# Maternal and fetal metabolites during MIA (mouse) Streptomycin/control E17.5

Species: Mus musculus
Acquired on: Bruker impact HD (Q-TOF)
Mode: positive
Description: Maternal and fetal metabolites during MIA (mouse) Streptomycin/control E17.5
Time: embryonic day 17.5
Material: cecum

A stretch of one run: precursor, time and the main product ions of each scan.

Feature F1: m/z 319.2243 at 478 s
<peak mz="81.0691" i="67"/>,
<peak mz="97.0940" i="70"/>,
<peak mz="123.1228" i="78"/>,
<peak mz="124.1311" i="100"/>,
<peak mz="130.0622" i="83"/>,
<peak mz="142.9812" i="63"/>,
<peak mz="147.0759" i="60"/>,
<peak mz="149.0970" i="80"/>,
<peak mz="165.1245" i="70"/>,
<peak mz="175.0377" i="75"/>,
<peak mz="225.0365" i="83"/>,
<peak mz="243.0501" i="75"/>,
<peak mz="255.2137" i="85"/>,
<peak mz="266.1536" i="73"/>,
<peak mz="266.1727" i="58"/>,
<peak mz="277.1260" i="75"/>,
<peak mz="279.2376" i="58"/>,
<peak mz="288.1518" i="87"/>,
<peak mz="295.1700" i="78"/>,
<peak mz="299.0925" i="73"/>,
<peak mz="303.1403" i="80"/>,
<peak mz="311.1543" i="65"/>

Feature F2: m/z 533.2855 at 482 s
<peak mz="120.9600" i="5"/>,
<peak mz="122.1098" i="3"/>,
<peak mz="145.0868" i="24"/>,
<peak mz="155.0105" i="3"/>,
<peak mz="172.9470" i="3"/>,
<peak mz="176.9911" i="17"/>,
<peak mz="204.1052" i="3"/>,
<peak mz="247.0360" i="13"/>,
<peak mz="247.1998" i="4"/>,
<peak mz="321.0717" i="16"/>,
<peak mz="371.1880" i="9"/>,
<peak mz="389.2076" i="12"/>,
<peak mz="459.2150" i="3"/>,
<peak mz="477.2318" i="4"/>,
<peak mz="477.5527" i="3"/>,
<peak mz="479.3665" i="3"/>,
<peak mz="495.2904" i="6"/>,
<peak mz="510.6911" i="4"/>,
<peak mz="530.2689" i="3"/>,
<peak mz="530.4106" i="5"/>,
<peak mz="531.2726" i="5"/>,
<peak mz="533.2860" i="100"/>

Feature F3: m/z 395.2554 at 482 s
<peak mz="75.0470" i="6"/>,
<peak mz="81.0748" i="6"/>,
<peak mz="107.0827" i="4"/>,
<peak mz="111.0526" i="5"/>,
<peak mz="112.9993" i="27"/>,
<peak mz="119.0954" i="5"/>,
<peak mz="131.0095" i="5"/>,
<peak mz="132.0537" i="5"/>,
<peak mz="169.0262" i="100"/>,
<peak mz="193.0924" i="8"/>,
<peak mz="203.1897" i="4"/>,
<peak mz="207.2071" i="12"/>,
<peak mz="208.2174" i="4"/>,
<peak mz="218.1047" i="5"/>,
<peak mz="283.2585" i="8"/>,
<peak mz="284.2667" i="6"/>,
<peak mz="285.2732" i="6"/>,
<peak mz="286.9314" i="4"/>,
<peak mz="305.0318" i="5"/>,
<peak mz="325.1873" i="4"/>,
<peak mz="347.2692" i="5"/>,
<peak mz="395.2563" i="36"/>

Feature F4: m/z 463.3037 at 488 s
<peak mz="121.0969" i="1"/>,
<peak mz="151.0777" i="2"/>,
<peak mz="159.1162" i="1"/>,
<peak mz="161.1326" i="1"/>,
<peak mz="163.1478" i="1"/>,
<peak mz="203.1766" i="1"/>,
<peak mz="219.1393" i="1"/>,
<peak mz="255.2079" i="1"/>,
<peak mz="269.1931" i="1"/>,
<peak mz="337.1230" i="1"/>,
<peak mz="337.1544" i="1"/>,
<peak mz="337.2743" i="1"/>,
<peak mz="357.2365" i="1"/>,
<peak mz="377.1862" i="1"/>,
<peak mz="409.3384" i="1"/>,
<peak mz="418.9883" i="1"/>,
<peak mz="424.3359" i="1"/>,
<peak mz="427.3198" i="2"/>,
<peak mz="427.3517" i="3"/>,
<peak mz="442.3265" i="1"/>,
<peak mz="443.3451" i="1"/>,
<peak mz="463.3020" i="100"/>

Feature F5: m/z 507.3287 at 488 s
<peak mz="89.0591" i="2"/>,
<peak mz="145.0862" i="16"/>,
<peak mz="155.0108" i="3"/>,
<peak mz="219.1750" i="1"/>,
<peak mz="281.0770" i="4"/>,
<peak mz="455.3450" i="2"/>,
<peak mz="467.3492" i="9"/>,
<peak mz="468.3524" i="4"/>,
<peak mz="473.3476" i="7"/>,
<peak mz="473.8514" i="5"/>,
<peak mz="482.3484" i="5"/>,
<peak mz="482.8518" i="5"/>,
<peak mz="483.3470" i="2"/>,
<peak mz="484.8567" i="3"/>,
<peak mz="485.3478" i="3"/>,
<peak mz="485.8556" i="2"/>,
<peak mz="488.3532" i="1"/>,
<peak mz="493.2944" i="4"/>,
<peak mz="493.8560" i="2"/>,
<peak mz="505.3330" i="3"/>,
<peak mz="505.3689" i="2"/>,
<peak mz="507.3295" i="100"/>

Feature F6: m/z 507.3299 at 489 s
<peak mz="97.1041" i="2"/>,
<peak mz="145.0868" i="24"/>,
<peak mz="146.0842" i="3"/>,
<peak mz="155.0107" i="2"/>,
<peak mz="171.0647" i="3"/>,
<peak mz="243.1139" i="2"/>,
<peak mz="281.0749" i="2"/>,
<peak mz="409.3455" i="2"/>,
<peak mz="467.3491" i="24"/>,
<peak mz="468.3463" i="2"/>,
<peak mz="473.3474" i="8"/>,
<peak mz="473.8466" i="5"/>,
<peak mz="474.3529" i="4"/>,
<peak mz="482.3552" i="6"/>,
<peak mz="482.8549" i="5"/>,
<peak mz="483.3531" i="2"/>,
<peak mz="493.2944" i="3"/>,
<peak mz="493.3313" i="2"/>,
<peak mz="501.3270" i="4"/>,
<peak mz="504.3450" i="2"/>,
<peak mz="505.3459" i="3"/>,
<peak mz="507.3291" i="100"/>

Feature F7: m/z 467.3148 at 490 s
<peak mz="81.0716" i="3"/>,
<peak mz="119.0838" i="4"/>,
<peak mz="121.1030" i="5"/>,
<peak mz="159.1160" i="6"/>,
<peak mz="175.1501" i="4"/>,
<peak mz="177.1670" i="6"/>,
<peak mz="189.1645" i="3"/>,
<peak mz="201.1643" i="4"/>,
<peak mz="203.1811" i="4"/>,
<peak mz="207.1786" i="3"/>,
<peak mz="219.1745" i="3"/>,
<peak mz="259.2076" i="3"/>,
<peak mz="313.2570" i="3"/>,
<peak mz="375.2365" i="4"/>,
<peak mz="409.3526" i="15"/>,
<peak mz="410.3558" i="5"/>,
<peak mz="427.3573" i="48"/>,
<peak mz="428.3567" i="6"/>,
<peak mz="464.3069" i="28"/>,
<peak mz="465.3033" i="12"/>,
<peak mz="465.7915" i="3"/>,
<peak mz="467.3124" i="100"/>

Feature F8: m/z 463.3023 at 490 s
<peak mz="95.0835" i="3"/>,
<peak mz="121.0673" i="2"/>,
<peak mz="121.0996" i="3"/>,
<peak mz="133.1043" i="2"/>,
<peak mz="135.1163" i="2"/>,
<peak mz="140.0687" i="3"/>,
<peak mz="151.0764" i="10"/>,
<peak mz="163.1479" i="2"/>,
<peak mz="165.0973" i="4"/>,
<peak mz="203.1153" i="2"/>,
<peak mz="219.1733" i="2"/>,
<peak mz="221.1168" i="2"/>,
<peak mz="283.2628" i="2"/>,
<peak mz="336.1784" i="2"/>,
<peak mz="389.2258" i="2"/>,
<peak mz="389.2617" i="2"/>,
<peak mz="410.3494" i="2"/>,
<peak mz="425.3430" i="5"/>,
<peak mz="427.3422" i="3"/>,
<peak mz="428.3283" i="2"/>,
<peak mz="461.3062" i="2"/>,
<peak mz="463.3027" i="100"/>

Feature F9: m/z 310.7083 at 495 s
<peak mz="107.0857" i="6"/>,
<peak mz="110.0602" i="6"/>,
<peak mz="121.1042" i="12"/>,
<peak mz="157.0373" i="6"/>,
<peak mz="165.0951" i="5"/>,
<peak mz="175.1461" i="6"/>,
<peak mz="231.1593" i="10"/>,
<peak mz="240.1673" i="27"/>,
<peak mz="249.1722" i="19"/>,
<peak mz="258.1763" i="10"/>,
<peak mz="264.2671" i="11"/>,
<peak mz="266.1520" i="6"/>,
<peak mz="292.2633" i="100"/>,
<peak mz="293.2686" i="16"/>,
<peak mz="295.2494" i="5"/>,
<peak mz="299.2026" i="45"/>,
<peak mz="299.7030" i="22"/>,
<peak mz="302.1874" i="5"/>,
<peak mz="308.2055" i="33"/>,
<peak mz="309.1303" i="5"/>,
<peak mz="309.1946" i="5"/>,
<peak mz="310.7124" i="14"/>

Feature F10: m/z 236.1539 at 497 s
<peak mz="75.0446" i="15"/>,
<peak mz="93.0186" i="33"/>,
<peak mz="99.0210" i="22"/>,
<peak mz="112.0278" i="12"/>,
<peak mz="112.0889" i="11"/>,
<peak mz="130.9233" i="11"/>,
<peak mz="131.0002" i="16"/>,
<peak mz="137.0873" i="15"/>,
<peak mz="138.1361" i="10"/>,
<peak mz="149.0105" i="41"/>,
<peak mz="149.0613" i="11"/>,
<peak mz="193.9626" i="13"/>,
<peak mz="194.9829" i="12"/>,
<peak mz="199.1317" i="29"/>,
<peak mz="199.7987" i="13"/>,
<peak mz="201.1349" i="12"/>,
<peak mz="204.9769" i="19"/>,
<peak mz="208.1397" i="40"/>,
<peak mz="213.1495" i="10"/>,
<peak mz="217.1536" i="31"/>,
<peak mz="219.0828" i="14"/>,
<peak mz="236.1530" i="100"/>

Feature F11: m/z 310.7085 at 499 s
<peak mz="95.0871" i="7"/>,
<peak mz="124.1197" i="8"/>,
<peak mz="135.1141" i="8"/>,
<peak mz="163.0263" i="7"/>,
<peak mz="187.0334" i="7"/>,
<peak mz="211.1413" i="7"/>,
<peak mz="221.1378" i="7"/>,
<peak mz="225.1738" i="7"/>,
<peak mz="231.1628" i="31"/>,
<peak mz="238.1462" i="7"/>,
<peak mz="240.1617" i="46"/>,
<peak mz="249.1670" i="20"/>,
<peak mz="275.1457" i="7"/>,
<peak mz="288.1445" i="7"/>,
<peak mz="292.2667" i="14"/>,
<peak mz="294.6811" i="11"/>,
<peak mz="299.1409" i="7"/>,
<peak mz="299.2014" i="100"/>,
<peak mz="299.6995" i="30"/>,
<peak mz="306.1912" i="10"/>,
<peak mz="308.2132" i="23"/>,
<peak mz="308.7015" i="8"/>

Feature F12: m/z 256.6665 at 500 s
<peak mz="84.0161" i="7"/>,
<peak mz="93.0223" i="30"/>,
<peak mz="99.0237" i="12"/>,
<peak mz="112.0308" i="21"/>,
<peak mz="112.9957" i="8"/>,
<peak mz="123.1119" i="7"/>,
<peak mz="131.0042" i="23"/>,
<peak mz="141.1419" i="7"/>,
<peak mz="149.0154" i="16"/>,
<peak mz="162.1252" i="7"/>,
<peak mz="167.0243" i="16"/>,
<peak mz="168.0249" i="9"/>,
<peak mz="168.9614" i="8"/>,
<peak mz="180.1287" i="8"/>,
<peak mz="189.0974" i="7"/>,
<peak mz="199.1366" i="19"/>,
<peak mz="204.9790" i="9"/>,
<peak mz="208.1404" i="20"/>,
<peak mz="236.0948" i="7"/>,
<peak mz="236.1518" i="100"/>,
<peak mz="238.1657" i="7"/>,
<peak mz="245.1585" i="53"/>

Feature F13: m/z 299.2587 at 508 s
<peak mz="83.0854" i="16"/>,
<peak mz="97.1007" i="14"/>,
<peak mz="101.0589" i="9"/>,
<peak mz="109.1016" i="12"/>,
<peak mz="111.1214" i="17"/>,
<peak mz="123.0784" i="9"/>,
<peak mz="141.1253" i="9"/>,
<peak mz="151.1083" i="12"/>,
<peak mz="159.1215" i="10"/>,
<peak mz="199.1672" i="9"/>,
<peak mz="214.0755" i="12"/>,
<peak mz="236.1525" i="9"/>,
<peak mz="246.1290" i="9"/>,
<peak mz="253.2543" i="15"/>,
<peak mz="254.0187" i="9"/>,
<peak mz="258.1503" i="11"/>,
<peak mz="268.1420" i="12"/>,
<peak mz="280.1421" i="16"/>,
<peak mz="281.2665" i="12"/>,
<peak mz="282.2437" i="16"/>,
<peak mz="287.1566" i="11"/>,
<peak mz="299.2552" i="100"/>

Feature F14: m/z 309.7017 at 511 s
<peak mz="98.9864" i="10"/>,
<peak mz="123.1189" i="9"/>,
<peak mz="149.1283" i="10"/>,
<peak mz="154.9964" i="9"/>,
<peak mz="230.1490" i="20"/>,
<peak mz="232.1274" i="10"/>,
<peak mz="239.1537" i="38"/>,
<peak mz="248.1607" i="16"/>,
<peak mz="253.1424" i="9"/>,
<peak mz="257.1688" i="20"/>,
<peak mz="260.1230" i="11"/>,
<peak mz="265.1184" i="9"/>,
<peak mz="286.6825" i="31"/>,
<peak mz="295.6854" i="16"/>,
<peak mz="297.1893" i="11"/>,
<peak mz="298.1950" i="100"/>,
<peak mz="298.7036" i="26"/>,
<peak mz="299.1938" i="24"/>,
<peak mz="300.1723" i="9"/>,
<peak mz="300.1965" i="10"/>,
<peak mz="304.6827" i="10"/>,
<peak mz="307.1955" i="32"/>

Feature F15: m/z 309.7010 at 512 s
<peak mz="129.0699" i="15"/>,
<peak mz="177.1637" i="14"/>,
<peak mz="182.0224" i="15"/>,
<peak mz="215.1824" i="18"/>,
<peak mz="229.1320" i="14"/>,
<peak mz="230.1504" i="25"/>,
<peak mz="239.1514" i="46"/>,
<peak mz="248.1547" i="31"/>,
<peak mz="249.1644" i="20"/>,
<peak mz="257.1676" i="76"/>,
<peak mz="258.1388" i="16"/>,
<peak mz="258.1718" i="16"/>,
<peak mz="280.0815" i="18"/>,
<peak mz="286.6830" i="28"/>,
<peak mz="291.2390" i="20"/>,
<peak mz="292.2678" i="16"/>,
<peak mz="295.2236" i="16"/>,
<peak mz="298.1924" i="100"/>,
<peak mz="298.6864" i="35"/>,
<peak mz="299.2075" i="20"/>,
<peak mz="307.1480" i="17"/>,
<peak mz="307.1994" i="32"/>

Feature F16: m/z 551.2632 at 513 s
<peak mz="334.8596" i="2"/>,
<peak mz="391.1573" i="2"/>,
<peak mz="393.2050" i="2"/>,
<peak mz="407.2247" i="3"/>,
<peak mz="420.1868" i="2"/>,
<peak mz="422.2452" i="2"/>,
<peak mz="423.2526" i="7"/>,
<peak mz="435.2121" i="6"/>,
<peak mz="436.2324" i="6"/>,
<peak mz="447.1973" i="2"/>,
<peak mz="451.2420" i="3"/>,
<peak mz="452.2534" i="2"/>,
<peak mz="463.2177" i="4"/>,
<peak mz="480.2449" i="2"/>,
<peak mz="495.2245" i="2"/>,
<peak mz="495.2791" i="6"/>,
<peak mz="507.2520" i="2"/>,
<peak mz="508.2635" i="3"/>,
<peak mz="523.2688" i="14"/>,
<peak mz="524.2722" i="9"/>,
<peak mz="536.2358" i="2"/>,
<peak mz="551.2661" i="100"/>

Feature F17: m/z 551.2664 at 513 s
<peak mz="142.0259" i="2"/>,
<peak mz="311.2623" i="2"/>,
<peak mz="313.2889" i="2"/>,
<peak mz="406.2126" i="2"/>,
<peak mz="407.2203" i="3"/>,
<peak mz="408.2267" i="2"/>,
<peak mz="421.2402" i="2"/>,
<peak mz="423.2523" i="2"/>,
<peak mz="435.2207" i="3"/>,
<peak mz="449.2317" i="2"/>,
<peak mz="451.2513" i="2"/>,
<peak mz="452.2607" i="2"/>,
<peak mz="463.2216" i="2"/>,
<peak mz="495.2748" i="6"/>,
<peak mz="507.2411" i="2"/>,
<peak mz="508.2412" i="3"/>,
<peak mz="523.2692" i="12"/>,
<peak mz="524.2690" i="3"/>,
<peak mz="533.3243" i="1"/>,
<peak mz="536.2474" i="3"/>,
<peak mz="549.3052" i="2"/>,
<peak mz="551.2643" i="100"/>

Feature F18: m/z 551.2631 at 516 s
<peak mz="142.0108" i="3"/>,
<peak mz="270.3152" i="3"/>,
<peak mz="318.2004" i="3"/>,
<peak mz="324.2640" i="3"/>,
<peak mz="339.2790" i="6"/>,
<peak mz="394.2213" i="7"/>,
<peak mz="423.2583" i="5"/>,
<peak mz="431.2323" i="3"/>,
<peak mz="435.2179" i="4"/>,
<peak mz="436.2231" i="5"/>,
<peak mz="450.2567" i="4"/>,
<peak mz="451.2401" i="5"/>,
<peak mz="463.2108" i="3"/>,
<peak mz="479.9625" i="3"/>,
<peak mz="496.2465" i="3"/>,
<peak mz="523.2639" i="15"/>,
<peak mz="524.2667" i="5"/>,
<peak mz="531.2979" i="5"/>,
<peak mz="534.2759" i="3"/>,
<peak mz="536.2423" i="3"/>,
<peak mz="548.2985" i="9"/>,
<peak mz="551.2667" i="100"/>

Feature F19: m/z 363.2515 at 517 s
<peak mz="107.0836" i="7"/>,
<peak mz="133.0654" i="6"/>,
<peak mz="133.1036" i="6"/>,
<peak mz="157.0110" i="12"/>,
<peak mz="167.0405" i="9"/>,
<peak mz="177.0032" i="7"/>,
<peak mz="183.8149" i="14"/>,
<peak mz="223.0955" i="18"/>,
<peak mz="227.1015" i="8"/>,
<peak mz="227.1732" i="7"/>,
<peak mz="239.0815" i="12"/>,
<peak mz="307.1482" i="11"/>,
<peak mz="307.1762" i="10"/>,
<peak mz="308.6632" i="9"/>,
<peak mz="316.1120" i="6"/>,
<peak mz="318.2351" i="8"/>,
<peak mz="330.0263" i="10"/>,
<peak mz="347.1176" i="8"/>,
<peak mz="349.2868" i="8"/>,
<peak mz="352.1226" i="8"/>,
<peak mz="361.1880" i="8"/>,
<peak mz="363.2471" i="100"/>

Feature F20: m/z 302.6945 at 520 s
<peak mz="81.0552" i="9"/>,
<peak mz="95.0897" i="10"/>,
<peak mz="116.0009" i="12"/>,
<peak mz="133.1035" i="12"/>,
<peak mz="161.0497" i="25"/>,
<peak mz="165.0477" i="9"/>,
<peak mz="192.0846" i="9"/>,
<peak mz="211.0159" i="9"/>,
<peak mz="231.1741" i="9"/>,
<peak mz="241.1518" i="9"/>,
<peak mz="250.1544" i="14"/>,
<peak mz="259.1703" i="19"/>,
<peak mz="268.1697" i="9"/>,
<peak mz="280.1808" i="10"/>,
<peak mz="282.1380" i="10"/>,
<peak mz="289.1787" i="15"/>,
<peak mz="291.1308" i="12"/>,
<peak mz="291.1844" i="100"/>,
<peak mz="291.6837" i="33"/>,
<peak mz="293.1909" i="15"/>,
<peak mz="300.1841" i="17"/>,
<peak mz="301.1873" i="10"/>

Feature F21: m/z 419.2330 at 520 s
<peak mz="95.0855" i="12"/>,
<peak mz="106.0720" i="11"/>,
<peak mz="109.1031" i="17"/>,
<peak mz="113.0020" i="17"/>,
<peak mz="117.0554" i="28"/>,
<peak mz="121.1026" i="15"/>,
<peak mz="129.0703" i="20"/>,
<peak mz="147.1194" i="17"/>,
<peak mz="169.0257" i="30"/>,
<peak mz="173.1410" i="14"/>,
<peak mz="185.1369" i="11"/>,
<peak mz="196.0793" i="12"/>,
<peak mz="214.1228" i="18"/>,
<peak mz="215.1789" i="19"/>,
<peak mz="216.1346" i="17"/>,
<peak mz="253.1935" i="15"/>,
<peak mz="268.1363" i="28"/>,
<peak mz="295.2409" i="29"/>,
<peak mz="335.1736" i="13"/>,
<peak mz="391.2342" i="21"/>,
<peak mz="404.2127" i="13"/>,
<peak mz="419.2322" i="100"/>

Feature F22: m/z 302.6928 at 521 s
<peak mz="97.9923" i="9"/>,
<peak mz="134.1085" i="5"/>,
<peak mz="145.0989" i="9"/>,
<peak mz="146.0276" i="5"/>,
<peak mz="159.0266" i="5"/>,
<peak mz="176.0882" i="5"/>,
<peak mz="183.1059" i="8"/>,
<peak mz="184.0635" i="8"/>,
<peak mz="187.0316" i="8"/>,
<peak mz="190.8659" i="6"/>,
<peak mz="250.1591" i="14"/>,
<peak mz="259.1677" i="17"/>,
<peak mz="280.1608" i="6"/>,
<peak mz="281.1812" i="9"/>,
<peak mz="284.3059" i="9"/>,
<peak mz="288.6814" i="25"/>,
<peak mz="290.1510" i="5"/>,
<peak mz="291.1860" i="100"/>,
<peak mz="291.6862" i="48"/>,
<peak mz="292.2113" i="7"/>,
<peak mz="293.1818" i="8"/>,
<peak mz="300.1936" i="16"/>

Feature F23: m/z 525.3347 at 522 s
<peak mz="145.0863" i="100"/>,
<peak mz="146.0943" i="6"/>,
<peak mz="147.0906" i="5"/>,
<peak mz="155.0114" i="22"/>,
<peak mz="159.1057" i="6"/>,
<peak mz="211.0304" i="5"/>,
<peak mz="225.2166" i="6"/>,
<peak mz="242.9916" i="9"/>,
<peak mz="280.1620" i="5"/>,
<peak mz="281.0794" i="26"/>,
<peak mz="282.0900" i="7"/>,
<peak mz="285.3522" i="5"/>,
<peak mz="350.3688" i="5"/>,
<peak mz="465.3341" i="14"/>,
<peak mz="466.3387" i="8"/>,
<peak mz="507.1976" i="5"/>,
<peak mz="507.3145" i="13"/>,
<peak mz="508.3132" i="6"/>,
<peak mz="522.3464" i="7"/>,
<peak mz="523.1909" i="5"/>,
<peak mz="523.3635" i="6"/>,
<peak mz="525.3423" i="93"/>

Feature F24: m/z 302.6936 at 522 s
<peak mz="97.9924" i="15"/>,
<peak mz="121.1066" i="5"/>,
<peak mz="125.0296" i="6"/>,
<peak mz="143.0369" i="6"/>,
<peak mz="159.1182" i="6"/>,
<peak mz="161.0464" i="7"/>,
<peak mz="195.0672" i="6"/>,
<peak mz="201.1659" i="10"/>,
<peak mz="215.1490" i="6"/>,
<peak mz="223.1476" i="5"/>,
<peak mz="233.0309" i="5"/>,
<peak mz="245.1620" i="7"/>,
<peak mz="249.8801" i="6"/>,
<peak mz="259.1676" i="11"/>,
<peak mz="271.1758" i="6"/>,
<peak mz="280.1768" i="11"/>,
<peak mz="288.6826" i="14"/>,
<peak mz="291.1838" i="100"/>,
<peak mz="291.6886" i="58"/>,
<peak mz="292.1838" i="10"/>,
<peak mz="300.1903" i="10"/>,
<peak mz="300.6958" i="11"/>

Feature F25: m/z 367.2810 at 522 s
<peak mz="126.9454" i="6"/>,
<peak mz="144.8270" i="9"/>,
<peak mz="157.1035" i="6"/>,
<peak mz="169.0862" i="8"/>,
<peak mz="173.0119" i="5"/>,
<peak mz="179.1788" i="6"/>,
<peak mz="201.0818" i="4"/>,
<peak mz="205.0788" i="5"/>,
<peak mz="223.0595" i="5"/>,
<peak mz="242.8910" i="9"/>,
<peak mz="244.1801" i="4"/>,
<peak mz="251.1809" i="5"/>,
<peak mz="263.1961" i="6"/>,
<peak mz="291.2237" i="6"/>,
<peak mz="291.8591" i="6"/>,
<peak mz="306.1622" i="6"/>,
<peak mz="324.2411" i="6"/>,
<peak mz="324.7087" i="6"/>,
<peak mz="357.6659" i="5"/>,
<peak mz="365.1432" i="5"/>,
<peak mz="365.2061" i="8"/>,
<peak mz="367.2807" i="100"/>

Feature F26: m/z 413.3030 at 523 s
<peak mz="97.1034" i="10"/>,
<peak mz="105.0714" i="16"/>,
<peak mz="119.0755" i="10"/>,
<peak mz="136.9327" i="9"/>,
<peak mz="145.1034" i="12"/>,
<peak mz="151.0823" i="10"/>,
<peak mz="155.0124" i="10"/>,
<peak mz="163.1607" i="11"/>,
<peak mz="173.0941" i="15"/>,
<peak mz="175.1162" i="12"/>,
<peak mz="189.1651" i="13"/>,
<peak mz="207.9180" i="11"/>,
<peak mz="234.1505" i="11"/>,
<peak mz="271.2268" i="18"/>,
<peak mz="276.7782" i="9"/>,
<peak mz="277.2195" i="33"/>,
<peak mz="307.1302" i="14"/>,
<peak mz="349.1578" i="9"/>,
<peak mz="357.3060" i="16"/>,
<peak mz="375.2881" i="12"/>,
<peak mz="411.3092" i="25"/>,
<peak mz="413.3058" i="100"/>

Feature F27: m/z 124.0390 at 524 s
<peak mz="96.0422" i="4"/>,
<peak mz="124.0397" i="100"/>

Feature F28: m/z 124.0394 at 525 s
<peak mz="93.0207" i="4"/>,
<peak mz="124.0398" i="100"/>

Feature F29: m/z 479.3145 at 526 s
<peak mz="81.0692" i="3"/>,
<peak mz="120.0754" i="3"/>,
<peak mz="149.0124" i="3"/>,
<peak mz="187.0380" i="3"/>,
<peak mz="198.1094" i="3"/>,
<peak mz="276.2274" i="3"/>,
<peak mz="287.1999" i="7"/>,
<peak mz="287.2458" i="3"/>,
<peak mz="294.9715" i="3"/>,
<peak mz="327.1980" i="8"/>,
<peak mz="379.9927" i="3"/>,
<peak mz="385.4193" i="4"/>,
<peak mz="395.2553" i="6"/>,
<peak mz="409.2209" i="3"/>,
<peak mz="409.2910" i="3"/>,
<peak mz="441.3431" i="6"/>,
<peak mz="448.3318" i="3"/>,
<peak mz="460.3215" i="3"/>,
<peak mz="476.3127" i="3"/>,
<peak mz="477.2900" i="3"/>,
<peak mz="477.3363" i="3"/>,
<peak mz="479.3129" i="100"/>

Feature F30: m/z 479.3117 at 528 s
<peak mz="89.0444" i="4"/>,
<peak mz="89.0607" i="6"/>,
<peak mz="97.0983" i="5"/>,
<peak mz="119.0851" i="5"/>,
<peak mz="133.0924" i="8"/>,
<peak mz="145.9193" i="4"/>,
<peak mz="153.0956" i="5"/>,
<peak mz="154.0890" i="5"/>,
<peak mz="175.0773" i="5"/>,
<peak mz="177.1118" i="5"/>,
<peak mz="189.1712" i="5"/>,
<peak mz="249.1983" i="5"/>,
<peak mz="256.1190" i="5"/>,
<peak mz="283.1693" i="6"/>,
<peak mz="305.2700" i="5"/>,
<peak mz="353.1375" i="5"/>,
<peak mz="433.6761" i="5"/>,
<peak mz="434.6758" i="4"/>,
<peak mz="443.3535" i="6"/>,
<peak mz="477.2068" i="5"/>,
<peak mz="477.3404" i="9"/>,
<peak mz="479.3126" i="100"/>
